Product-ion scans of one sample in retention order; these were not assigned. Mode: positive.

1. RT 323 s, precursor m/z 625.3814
116.9688=9.0
119.0869=2.6
195.0365=100.0
203.1802=4.6
265.2536=3.6
339.2904=44.1
393.3006=3.1
431.3519=4.2
623.5353=2.9
625.3826=51.9

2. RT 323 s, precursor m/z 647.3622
187.0370=19.9
195.0404=2.7
201.0435=5.9
217.0190=8.7
225.1850=2.6
259.0645=2.0
451.9071=2.3
453.3357=100.0
453.3911=7.5
647.3658=45.8

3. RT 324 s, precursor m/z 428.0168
136.0788=15.2
149.0942=29.8
163.1111=16.7
165.0905=100.0
166.0890=25.8
185.1182=47.5
186.1217=44.1
205.1232=24.9
383.3329=13.6
411.3589=45.9

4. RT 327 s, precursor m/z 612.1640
223.0571=25.9
281.0506=36.4
297.0816=29.6
311.2592=28.9
339.2891=45.8
355.0702=73.0
388.9688=32.3
487.0656=22.5
595.1374=39.5
612.1718=100.0

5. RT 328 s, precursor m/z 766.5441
184.0729=5.0
313.2744=33.9
339.2896=35.0
493.3179=6.2
577.5151=3.9
605.4816=3.6
625.5229=6.9
731.5317=6.2
749.5363=18.8
766.5433=100.0

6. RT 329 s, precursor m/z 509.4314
59.0639=43.8
179.1064=6.8
195.0350=6.9
262.2528=34.4
263.2554=39.2
281.2716=8.0
451.3794=21.5
473.4529=8.9
491.4649=74.1
509.4313=100.0

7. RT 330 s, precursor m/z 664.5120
184.0726=10.3
217.0159=4.4
311.2568=6.4
321.2785=4.4
339.2891=5.7
349.2339=12.1
377.2653=12.8
629.4760=6.2
647.4827=10.0
664.5208=100.0

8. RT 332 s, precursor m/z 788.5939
184.0728=22.6
601.5221=17.0
601.6611=1.5
602.5230=12.4
603.5262=74.9
730.5380=100.0
770.5133=1.4
770.5645=2.1
770.6121=1.7
788.5911=73.5

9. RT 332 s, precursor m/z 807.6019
59.0637=3.2
184.0730=15.6
185.0755=2.2
614.1824=100.0
616.1750=8.2
747.5019=2.3
748.4965=2.3
749.5509=2.3
772.5917=2.3
790.5475=2.0

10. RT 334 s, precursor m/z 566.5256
59.0638=47.9
177.0896=3.6
372.0628=5.0
429.3720=8.8
430.3788=22.1
489.3960=21.1
490.3995=100.0
506.4420=10.5
548.4734=3.3
566.5268=27.0

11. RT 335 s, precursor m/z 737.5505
59.0619=0.8
184.0739=3.8
438.2868=0.7
543.3416=1.2
552.5035=1.8
554.4944=12.4
619.1951=2.6
677.3522=1.0
678.4904=17.4
737.5575=100.0

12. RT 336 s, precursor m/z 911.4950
184.0744=3.4
641.2445=1.2
699.5765=1.6
717.5966=18.0
725.5206=1.1
816.6257=1.2
835.6187=1.2
893.5594=1.7
908.6304=1.8
911.4987=100.0

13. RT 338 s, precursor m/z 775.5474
184.0735=23.9
195.0374=3.1
337.2784=3.7
339.2899=64.2
341.3110=3.7
576.5043=4.6
590.5240=22.2
603.5334=4.0
717.5933=23.1
775.5476=100.0

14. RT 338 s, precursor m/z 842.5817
620.4801=3.1
630.9942=4.4
648.2015=3.1
725.5759=5.0
747.5674=3.2
782.5671=4.5
784.5854=17.1
825.0194=5.3
825.5839=3.1
842.5891=100.0

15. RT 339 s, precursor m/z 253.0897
59.0643=53.2
88.9377=3.1
114.9530=3.7
116.9687=85.8
134.9787=6.9
152.9892=3.3
195.0364=100.0
253.0890=12.5

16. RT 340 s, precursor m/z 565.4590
59.0633=24.3
195.0355=25.6
329.0077=19.8
371.0540=70.2
372.0588=17.8
429.3760=16.3
489.3921=50.6
505.4348=10.4
548.4044=14.5
565.4564=100.0

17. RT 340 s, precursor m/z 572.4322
165.0907=7.6
317.2490=1.5
371.2628=1.6
429.3725=34.5
447.3805=15.3
499.1530=3.8
514.4224=2.3
526.4211=7.6
554.4214=7.0
572.4311=100.0

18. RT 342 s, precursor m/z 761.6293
184.0738=33.3
685.5649=1.3
701.3450=1.0
703.5758=100.0
761.6270=14.2

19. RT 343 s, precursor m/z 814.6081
184.0731=13.4
629.5449=1.3
756.5545=100.0
814.6077=21.7

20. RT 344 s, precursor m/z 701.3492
109.0677=3.7
115.0583=1.9
123.0810=2.9
135.1183=4.1
171.1208=3.4
184.0740=100.0
213.1566=3.8
264.2715=7.1
386.3332=6.9
683.5567=26.3

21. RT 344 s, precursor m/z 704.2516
86.0992=3.3
104.1088=1.4
125.0012=8.1
166.0633=1.4
184.0740=100.0
184.8561=2.6
184.9702=1.5
185.0763=43.9
686.5683=15.1
702.3478=9.1

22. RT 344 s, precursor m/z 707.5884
125.0013=4.5
184.0741=100.0
185.0771=37.7
186.0782=25.2
187.0811=6.1
188.0844=1.5
689.5681=2.3
704.5778=5.5
705.3024=1.5

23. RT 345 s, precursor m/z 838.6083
184.0735=24.7
651.5291=2.4
653.5449=12.6
778.5061=1.2
780.5555=100.0
806.5680=4.5

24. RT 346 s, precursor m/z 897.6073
184.0735=20.9
685.5669=1.1
703.5754=100.0
897.6059=25.6

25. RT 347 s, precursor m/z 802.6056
184.0740=16.5
619.4707=2.7
743.4672=3.2
744.5560=100.0
802.6048=20.0

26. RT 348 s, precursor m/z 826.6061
184.0735=13.2
627.5323=0.8
632.1830=0.9
633.1775=1.4
766.5458=1.7
767.5124=4.9
768.5547=51.3
791.5862=1.0
808.5865=3.5
826.5946=100.0

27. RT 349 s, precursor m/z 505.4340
59.0647=57.6
165.0912=22.5
167.0695=47.0
403.3594=26.1
427.3583=39.8
445.3677=86.9
447.3868=31.5
463.3797=38.1
487.3795=27.9
505.4285=100.0

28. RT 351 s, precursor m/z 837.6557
59.0639=2.7
125.0018=1.1
184.0732=9.3
576.5125=1.2
650.4926=1.4
651.5336=9.7
652.5391=100.0
782.5612=5.6
834.8884=1.1
837.6552=63.2

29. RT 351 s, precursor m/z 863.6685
264.2707=3.5
521.5124=13.9
536.4037=4.0
589.3744=4.3
603.5345=36.4
606.4796=3.5
652.5303=4.8
828.6026=4.8
845.6241=16.6
863.6599=100.0

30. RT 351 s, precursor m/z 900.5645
184.0737=12.8
601.5203=9.3
603.5349=5.8
706.5386=100.0
882.4529=2.0
883.7694=1.5
900.5770=38.7

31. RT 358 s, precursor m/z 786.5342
184.0733=9.6
186.0776=0.8
581.4944=1.2
601.5201=9.9
603.4743=5.9
603.5331=0.9
645.4886=1.8
727.4684=22.0
728.5666=2.2
786.5447=100.0

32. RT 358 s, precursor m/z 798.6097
184.0734=17.5
217.0179=2.4
411.0464=3.9
525.3724=1.5
587.0598=2.5
599.5071=3.0
603.5367=8.0
740.5615=100.0
763.6038=2.7
781.6199=2.5

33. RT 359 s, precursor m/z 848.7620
549.4879=41.8
551.5023=7.7
575.5035=38.9
577.5211=12.4
603.5344=16.1
751.5284=12.3
752.0345=13.5
790.5773=12.8
813.6241=12.5
848.7716=100.0

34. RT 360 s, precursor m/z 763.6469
146.9816=5.5
184.0741=32.2
571.4712=5.4
578.5240=34.7
580.4808=5.5
622.4970=4.7
703.4723=5.4
704.4739=47.3
705.5903=100.0
763.6444=7.0

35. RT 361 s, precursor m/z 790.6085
184.0743=21.1
369.3531=2.4
603.5347=1.7
604.5401=2.7
605.5428=12.5
649.5181=2.1
730.2304=1.1
732.5564=100.0

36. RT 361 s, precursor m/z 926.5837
184.0735=12.7
732.5566=100.0
926.5848=35.4

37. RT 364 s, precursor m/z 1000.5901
184.0731=9.2
777.5654=2.8
804.0180=1.6
805.5480=1.3
806.4938=2.2
806.5696=100.0
940.5449=2.5
947.7097=1.6
1000.6003=36.8

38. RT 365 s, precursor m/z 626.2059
223.0637=25.0
281.0526=23.0
313.2732=34.7
341.0198=26.1
353.2704=26.2
355.0710=84.7
371.1018=80.8
445.1225=35.2
591.4968=100.0
609.5029=22.8

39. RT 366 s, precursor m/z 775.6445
184.0741=35.6
603.5364=2.6
717.5900=100.0
758.5707=2.9
759.5632=1.4
775.6417=22.1

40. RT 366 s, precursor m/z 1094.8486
184.0730=3.0
736.5670=7.2
758.5644=3.9
790.0515=4.0
1094.8619=100.0

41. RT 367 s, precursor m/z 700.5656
264.2685=45.8
337.2729=16.5
338.2771=16.2
339.2809=12.5
363.2475=10.4
502.4976=11.1
520.5078=49.0
559.4993=15.5
682.5645=100.0
700.5754=70.2

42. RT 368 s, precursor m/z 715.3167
184.0734=17.2
307.2860=1.4
314.2785=1.2
337.2625=1.5
431.2565=1.5
573.4881=12.0
574.4930=100.0
600.5247=3.0
655.1350=1.9
655.1747=1.4

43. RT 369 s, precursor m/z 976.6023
184.0733=13.3
781.5567=1.1
782.5705=100.0
923.6939=1.2
976.5985=25.9

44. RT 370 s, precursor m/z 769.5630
184.0739=100.0
185.0764=13.2
502.3300=10.1
575.5010=3.8
597.4903=12.7
628.5325=3.1
721.4771=18.8
722.4885=4.7
758.5704=99.9
759.5723=16.2

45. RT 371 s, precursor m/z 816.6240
184.0740=14.6
631.5589=2.8
758.5718=100.0
816.6238=17.7

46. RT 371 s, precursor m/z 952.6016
184.0736=10.6
758.5712=100.0
952.6017=24.5

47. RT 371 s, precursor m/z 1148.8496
184.0726=10.5
502.3450=2.9
721.4797=2.3
758.5710=40.8
759.5751=12.2
780.5567=26.0
781.5521=14.4
782.5768=4.7
1037.7803=3.5
1148.8392=100.0

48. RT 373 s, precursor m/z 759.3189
86.0985=3.0
125.0007=7.4
184.0738=100.0
185.0762=44.9
496.3406=2.7
497.3440=3.1
503.3344=1.5
576.5072=1.9
757.1672=16.2

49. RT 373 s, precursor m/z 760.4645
86.0981=1.6
125.0005=3.7
184.0737=100.0
185.0765=45.6
186.0779=20.3
758.1705=9.1

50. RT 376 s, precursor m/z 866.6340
184.0736=11.7
808.5867=100.0
866.6392=24.6

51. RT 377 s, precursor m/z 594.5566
59.0633=37.6
262.2484=3.0
518.4954=6.0
541.5007=2.9
559.5131=18.9
577.5243=5.4
579.4464=3.2
579.5153=5.3
579.5394=15.0
594.5579=100.0

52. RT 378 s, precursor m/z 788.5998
184.0739=12.7
185.0768=4.5
186.0783=4.3
187.0811=1.1
603.5378=39.1
647.5062=1.0
729.4888=1.0
786.1083=0.7
788.6006=100.0

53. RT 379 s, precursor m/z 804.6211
184.0734=17.2
603.5364=3.1
605.5464=2.3
621.4893=3.4
744.5549=1.6
745.4807=4.2
746.5724=100.0
784.5831=2.8

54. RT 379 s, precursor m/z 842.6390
184.0741=14.2
657.5743=1.4
782.1021=1.1
784.5876=100.0
842.6402=16.6

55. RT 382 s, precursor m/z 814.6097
184.0739=8.5
341.3066=1.9
376.2831=2.1
544.3526=2.1
605.5504=14.7
627.5449=1.8
629.5500=100.0
754.4684=2.4
755.4995=9.0
756.5900=3.8

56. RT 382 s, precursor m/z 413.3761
81.0731=2.8
97.0649=4.2
109.0681=6.2
123.0788=2.4
232.9842=8.4
250.9870=4.7
293.0040=14.8
353.0622=2.3
395.3718=6.5
413.3783=100.0

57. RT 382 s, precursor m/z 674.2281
285.2438=1.5
311.2583=4.0
321.2785=3.7
339.2896=5.7
533.4860=2.1
555.1686=2.1
557.1613=5.1
614.1801=25.6
616.1766=100.0
674.2293=19.4

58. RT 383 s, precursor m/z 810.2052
184.0741=88.2
185.0766=7.0
186.0779=2.4
557.1653=2.8
616.1777=100.0
808.0220=4.6
810.2072=90.2

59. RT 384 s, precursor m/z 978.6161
184.0737=10.8
784.5865=100.0
978.6164=38.3

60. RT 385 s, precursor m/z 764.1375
146.9821=8.1
279.2674=3.4
559.5083=6.2
579.5345=100.0
581.4897=10.9
623.5030=2.9
705.4827=98.3
762.1404=2.7

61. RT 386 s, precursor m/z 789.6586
146.9821=5.3
184.0736=23.4
603.5349=4.7
604.5373=66.3
606.4932=19.3
648.5038=5.5
729.4857=7.6
730.4865=100.0
731.6074=36.4
784.5873=6.4

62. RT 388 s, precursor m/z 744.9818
86.0982=1.5
125.0007=4.1
184.0741=100.0
185.0770=29.1
186.0783=14.6
504.3398=1.9
602.5202=1.4
603.5269=4.1
604.5295=3.7
742.2297=1.9

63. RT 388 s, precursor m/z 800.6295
184.0740=17.2
740.2175=1.1
742.5765=100.0
800.6281=16.2

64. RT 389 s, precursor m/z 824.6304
184.0733=18.4
525.3776=7.5
551.3936=6.6
577.5209=5.8
625.5225=3.0
766.5757=100.0
771.6111=1.3
789.6208=3.1
807.6326=2.0
824.6199=85.7

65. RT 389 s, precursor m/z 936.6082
184.0740=11.3
742.5757=100.0
936.6041=25.4

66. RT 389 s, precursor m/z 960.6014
184.0734=9.9
625.5234=4.0
643.4457=1.2
707.4998=1.8
742.5744=1.9
766.5735=100.0
768.5905=1.4
907.7036=1.9
925.7128=1.8
960.6056=27.5

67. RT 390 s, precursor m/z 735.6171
86.0988=1.5
125.0006=3.5
184.0740=100.0
185.0770=28.1
497.3415=1.3
733.2415=6.8

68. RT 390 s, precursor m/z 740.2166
125.0031=8.5
184.0750=100.0
185.0781=21.9
455.2533=8.7
551.5060=15.5
557.4946=9.6
599.5070=93.1
681.4824=14.7
681.5391=9.1
735.5742=32.5

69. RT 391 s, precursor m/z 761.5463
86.0986=2.3
125.0008=5.7
184.0740=100.0
185.0767=39.0
496.3406=1.5
497.3432=1.9
505.3499=1.4
578.5234=1.5
759.1724=12.8

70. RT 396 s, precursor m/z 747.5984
125.0010=0.7
164.0091=0.8
184.0735=23.3
185.0769=7.2
186.0782=2.9
606.4960=2.8
624.5042=0.7
704.4730=10.9
745.1807=0.8
747.5975=100.0

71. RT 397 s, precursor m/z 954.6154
184.0733=11.6
760.5867=100.0
954.6152=27.1

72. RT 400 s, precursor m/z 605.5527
59.0642=4.3
165.0911=1.0
265.2541=1.6
427.3575=4.6
445.3687=4.3
487.3781=19.6
545.3501=1.5
545.4318=1.5
589.4797=2.4
605.5502=100.0

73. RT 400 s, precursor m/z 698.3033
195.0350=2.1
364.2586=2.3
460.9470=3.9
498.1504=6.1
521.1377=20.8
591.3804=2.2
594.1669=21.3
638.1620=100.0
656.1686=16.4
656.1973=3.1

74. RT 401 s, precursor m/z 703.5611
184.0736=65.3
337.2730=29.5
338.2778=63.3
339.2808=63.9
340.2847=39.6
364.2605=16.0
365.2656=26.4
366.2679=32.6
429.3733=24.8
562.5251=100.0

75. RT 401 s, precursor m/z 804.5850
184.0737=7.8
277.2166=3.4
493.3883=4.1
505.3565=6.0
605.5513=11.7
619.5696=10.3
745.5143=7.1
746.6057=10.6
787.6108=16.5
804.5847=100.0

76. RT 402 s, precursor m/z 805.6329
184.0741=28.7
504.3484=23.5
505.3550=18.5
506.3567=28.1
606.5541=70.6
620.5699=50.8
622.5562=63.1
746.5510=72.4
747.6126=20.1
788.6137=100.0

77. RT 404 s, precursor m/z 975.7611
125.0011=14.0
166.0640=6.6
184.0735=54.6
502.3345=7.2
506.3652=8.4
524.3725=16.4
603.5322=10.4
781.6064=11.2
786.6039=100.0
975.7534=98.7

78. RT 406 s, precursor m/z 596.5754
59.0641=33.1
264.2669=8.2
297.2473=3.5
362.1874=5.8
418.2522=8.3
474.3091=12.5
561.5229=24.5
579.4893=6.5
579.5428=13.0
596.5698=100.0

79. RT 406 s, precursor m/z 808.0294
146.9818=10.0
184.0728=5.9
465.2357=2.3
603.5336=15.8
614.1796=2.6
625.5162=74.7
749.5084=100.0
786.6032=3.5
787.6001=3.4
806.0368=3.8

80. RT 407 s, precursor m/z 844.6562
184.0743=13.8
786.6012=100.0
844.6536=14.7

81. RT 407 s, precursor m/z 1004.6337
184.0739=10.6
786.5979=11.4
809.5844=2.3
810.5997=100.0
1004.6280=27.8

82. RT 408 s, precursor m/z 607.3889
264.2701=10.7
312.2635=10.0
338.2758=7.2
383.1386=9.4
439.1989=24.3
495.2654=76.0
551.3282=61.0
572.4725=41.0
590.4841=27.3
607.3895=100.0

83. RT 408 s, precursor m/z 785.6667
124.9998=2.5
184.0733=100.0
185.0765=8.7
186.0770=2.2
361.2727=1.9
363.2929=2.4
364.2938=2.3
586.5217=2.9
727.5474=15.6
784.0985=2.3

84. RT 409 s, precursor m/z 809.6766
146.9818=9.2
184.0737=100.0
604.5382=16.1
616.1773=49.7
625.5161=10.7
626.5210=58.9
749.5101=9.5
750.5135=84.6
791.6420=3.8
807.0388=7.3

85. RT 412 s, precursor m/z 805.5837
184.0739=53.9
507.3698=24.1
508.3738=28.4
600.5079=21.4
603.5350=78.1
744.5943=17.4
746.5295=20.6
747.6012=100.0
770.6000=34.7
788.6132=24.1

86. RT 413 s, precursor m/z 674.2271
495.4492=1.3
557.1594=4.1
614.1829=23.9
616.1774=100.0
674.2294=20.7

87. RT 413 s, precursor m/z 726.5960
335.2595=46.8
337.2745=100.0
363.2904=97.3
364.2619=45.8
390.2776=51.7
392.2927=23.6
460.2838=5.8
486.2973=5.9
585.5244=57.1
708.5341=8.0

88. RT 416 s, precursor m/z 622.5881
59.0634=18.6
262.2581=3.7
264.2690=5.2
313.2725=6.2
325.2651=6.4
587.4739=7.4
604.5934=14.4
605.4742=16.9
605.5234=3.7
622.5876=100.0

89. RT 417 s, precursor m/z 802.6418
184.0734=26.4
185.0761=2.1
361.2744=1.7
442.3074=1.5
520.3419=1.5
603.5349=19.8
661.5597=1.7
744.5911=100.0
784.6132=2.7

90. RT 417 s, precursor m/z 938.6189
184.0734=10.5
195.0364=3.3
603.5351=17.3
743.6013=1.6
744.5858=100.0
851.7203=1.2
869.7082=1.1
885.7194=1.1
921.6607=2.0
938.6057=46.2

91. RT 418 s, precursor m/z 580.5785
59.0637=35.4
233.1828=4.3
253.2469=1.7
313.2734=3.1
313.2953=2.5
522.5317=5.3
545.4720=2.5
562.5208=7.1
563.4755=5.9
580.5761=100.0

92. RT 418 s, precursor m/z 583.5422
263.2381=2.2
264.2403=2.6
285.2431=30.5
286.2468=30.0
311.2592=6.5
312.2624=7.1
337.2747=24.9
338.2779=35.9
548.4764=100.0
566.4868=8.1

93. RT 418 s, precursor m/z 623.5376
59.0641=44.6
116.9677=7.1
152.9871=2.2
195.0362=79.4
195.0589=2.4
429.3582=2.4
452.3627=5.4
588.5074=6.3
605.6059=10.0
623.5386=100.0

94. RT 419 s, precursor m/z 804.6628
184.0730=16.1
745.5163=2.2
746.6081=100.0
769.5935=1.0
787.6125=1.0

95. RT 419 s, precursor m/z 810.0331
184.0729=5.8
557.1642=2.1
614.2265=1.0
616.1788=100.0
752.5574=1.3

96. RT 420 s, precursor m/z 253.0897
59.0641=45.3
88.9376=2.9
114.9524=3.8
116.9686=89.0
134.9791=8.4
152.9889=3.7
195.0362=100.0
253.0898=9.0

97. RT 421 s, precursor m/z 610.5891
59.0643=45.2
264.2692=10.8
312.2632=4.0
313.2657=2.8
338.2776=3.6
339.2816=2.6
534.5238=6.8
575.4938=13.3
593.5064=3.9
610.5878=100.0

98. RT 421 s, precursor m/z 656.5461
309.0471=26.3
311.2573=11.0
383.2783=11.0
411.3102=20.7
439.3409=11.2
495.4398=12.1
509.4585=13.9
574.5059=14.2
591.3732=26.4
656.5405=100.0

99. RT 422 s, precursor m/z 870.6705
184.0737=24.4
573.4880=2.8
599.4998=3.1
685.6017=7.8
741.4766=2.8
800.6187=6.7
812.6160=100.0
852.6554=4.8
853.5948=4.1
870.6611=74.5

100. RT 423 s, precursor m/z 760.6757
86.0983=1.5
125.0000=3.4
184.0736=100.0
185.0765=24.9
702.5447=1.0
742.6298=6.9
758.2247=4.3

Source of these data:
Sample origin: Homo sapiens
Study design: Lipidomics of subcutaneous white adipose tissue biopsies from patients carrying different hormone-sensitive lipase (HSL) variants. The design compares wild type, heterozygous and knockout HSL carriers.
Run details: method: QTOF positive mode; material: white subcutaneous adipose tissue
Dataset: Metabolomics Workbench ST000662 - GNPS - Lipidomics of hormone-sensitive lipase variants
Repository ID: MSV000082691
